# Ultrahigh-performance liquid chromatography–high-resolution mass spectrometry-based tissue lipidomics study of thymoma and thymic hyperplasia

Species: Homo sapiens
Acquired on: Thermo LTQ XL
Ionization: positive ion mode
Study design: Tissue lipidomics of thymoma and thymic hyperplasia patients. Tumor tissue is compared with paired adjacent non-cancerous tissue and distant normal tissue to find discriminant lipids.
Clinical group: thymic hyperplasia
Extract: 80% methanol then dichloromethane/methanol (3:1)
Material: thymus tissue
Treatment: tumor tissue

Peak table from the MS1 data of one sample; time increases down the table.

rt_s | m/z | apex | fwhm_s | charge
120 | 817.574 | 3.8e3 | 23 | -
120 | 645.626 | 3.7e3 | 5 | -
121 | 638.518 | 3.2e4 | 8 | 1
121 | 1036.767 | 1.1e4 | 8 | 1
121 | 388.340 | 4.7e3 | 9 | -
121 | 359.314 | 3.3e3 | 8 | -
122 | 788.675 | 5.7e3 | 9 | 1
122 | 371.314 | 3.6e3 | 8 | -
123 | 429.278 | 6.9e4 | 9 | 1
123 | 741.580 | 6.3e4 | 7 | 1
123 | 489.335 | 3.7e4 | 9 | 1
123 | 376.341 | 2.4e4 | 8 | 1
123 | 563.256 | 1.5e4 | 11 | 1
123 | 747.588 | 1.1e4 | 7 | 1
123 | 814.556 | 9.9e3 | 11 | 1
123 | 763.561 | 8.6e3 | 7 | 1
123 | 381.296 | 4.1e3 | 6 | -
123 | 809.567 | 3.4e3 | 7 | 1
123 | 430.368 | 3.4e3 | 11 | -
123 | 801.572 | 3.3e3 | 6 | -
123 | 879.529 | 3.2e3 | 8 | -
125 | 742.634 | 5.6e4 | 8 | 1
125 | 769.669 | 2.5e4 | 9 | -
125 | 992.741 | 1.3e4 | 8 | 1
125 | 443.266 | 1.1e4 | 9 | 1
125 | 475.282 | 6.5e3 | 10 | 1
125 | 497.264 | 5.9e3 | 10 | 1
125 | 413.303 | 3.5e3 | 8 | -
126 | 118.086 | 6.5e4 | 8 | -
126 | 121.122 | 4.8e4 | 13 | -
126 | 605.303 | 4.8e3 | 10 | -
127 | 505.387 | 2.1e4 | 8 | 2
127 | 856.566 | 3.5e3 | 18 | -
128 | 368.424 | 6.9e4 | 8 | 1
128 | 504.404 | 8.3e3 | 14 | 1
129 | 111.091 | 6.0e4 | 5 | -
129 | 948.715 | 1.6e4 | 8 | 1
129 | 483.374 | 1.4e4 | 9 | 2
129 | 172.133 | 7.6e3 | 154 | -
129 | 196.779 | 6.1e3 | 31 | -
129 | 506.418 | 5.8e3 | 12 | 1
129 | 713.543 | 5.0e3 | 7 | 1
129 | 524.428 | 4.2e3 | 7 | -
131 | 114.065 | 6.9e3 | 126 | -
131 | 518.170 | 5.0e3 | 8 | 1
131 | 740.585 | 3.7e3 | 6 | -
133 | 904.689 | 1.8e4 | 10 | 1
134 | 478.175 | 4.5e3 | 7 | -
134 | 461.361 | 4.1e3 | 8 | 2
134 | 513.402 | 3.8e3 | 9 | -
135 | 132.101 | 6.6e4 | 8 | -
135 | 594.491 | 2.5e4 | 8 | 1
135 | 167.154 | 3.8e3 | 56 | -
136 | 125.070 | 5.4e3 | 17 | -
137 | 111.091 | 6.1e4 | 11 | -
137 | 860.663 | 2.0e4 | 8 | 1
137 | 818.586 | 3.7e3 | 14 | -
138 | 117.138 | 3.1e4 | 64 | -
138 | 110.059 | 1.4e4 | 330 | -
138 | 596.391 | 3.1e3 | 9 | 1
140 | 196.777 | 4.1e3 | 6 | -
140 | 521.115 | 3.2e3 | 8 | 1
141 | 121.122 | 4.4e4 | 26 | -
141 | 116.143 | 3.0e4 | 64 | -
142 | 566.174 | 4.0e4 | 7 | 1
142 | 196.777 | 4.9e3 | 42 | -
142 | 541.137 | 3.6e3 | 9 | -
143 | 816.637 | 2.0e4 | 8 | 1
143 | 578.403 | 8.3e3 | 8 | 1
143 | 460.339 | 3.2e3 | 8 | -
144 | 382.285 | 6.0e4 | 8 | 1
144 | 381.277 | 1.1e4 | 7 | -
144 | 427.342 | 7.0e3 | 7 | 1
144 | 196.781 | 3.9e3 | 7 | -
144 | 325.219 | 3.6e3 | 51 | -
146 | 504.357 | 3.5e3 | 8 | 1
146 | 534.369 | 3.4e3 | 7 | -
147 | 126.054 | 8.4e3 | 256 | -
148 | 256.175 | 5.0e3 | 166 | -
149 | 143.154 | 1.6e4 | 267 | -
149 | 195.122 | 1.6e4 | 313 | -
149 | 772.611 | 1.4e4 | 8 | 1
149 | 134.986 | 9.0e3 | 65 | -
149 | 550.141 | 4.9e3 | 7 | 1
150 | 702.211 | 4.7e4 | 8 | 1
150 | 550.465 | 1.8e4 | 8 | 1
150 | 532.186 | 3.4e3 | 15 | -
151 | 730.242 | 2.6e4 | 8 | 1
151 | 578.496 | 3.3e3 | 9 | 1
153 | 196.774 | 4.6e3 | 4 | -
154 | 728.585 | 1.8e4 | 8 | 1
155 | 132.101 | 7.0e4 | 18 | -
155 | 145.169 | 5.9e4 | 29 | -
155 | 167.012 | 3.3e4 | 80 | -
155 | 104.070 | 2.3e4 | 361 | -
157 | 196.154 | 7.0e3 | 44 | -
157 | 635.454 | 3.5e3 | 9 | 1
160 | 145.169 | 6.4e4 | 15 | -
160 | 684.559 | 2.2e4 | 8 | 1
160 | 652.532 | 4.2e3 | 7 | 1
